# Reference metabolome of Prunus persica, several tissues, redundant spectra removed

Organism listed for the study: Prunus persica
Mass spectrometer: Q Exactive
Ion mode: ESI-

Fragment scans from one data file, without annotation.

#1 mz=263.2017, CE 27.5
MZ, rel. int.
59.014, 1
71.014, 1
263.202, 100

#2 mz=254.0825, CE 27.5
MZ, rel. int.
121.030, 100

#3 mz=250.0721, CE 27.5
MZ, rel. int.
121.030, 100

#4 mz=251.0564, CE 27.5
MZ, rel. int.
121.030, 100

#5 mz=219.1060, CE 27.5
MZ, rel. int.
59.014, 100

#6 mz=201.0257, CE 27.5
MZ, rel. int.
59.014, 100
157.036, 6
159.015, 4
201.026, 13

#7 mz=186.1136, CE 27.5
MZ, rel. int.
59.014, 100

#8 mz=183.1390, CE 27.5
MZ, rel. int.
183.139, 100

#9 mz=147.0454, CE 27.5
MZ, rel. int.
54.606, 6
71.014, 29
80.694, 6
86.176, 6
99.009, 13
109.239, 7
147.045, 100

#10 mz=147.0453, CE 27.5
MZ, rel. int.
52.095, 5
62.752, 5
71.014, 15
78.495, 7
121.104, 7
129.654, 7
147.045, 100

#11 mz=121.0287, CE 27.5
MZ, rel. int.
55.937, 6
61.564, 7
81.439, 7
121.030, 100

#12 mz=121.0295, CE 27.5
MZ, rel. int.
54.829, 3
54.843, 3
61.198, 2
64.348, 2
74.251, 2
77.333, 3
93.035, 3
108.822, 2
121.030, 100
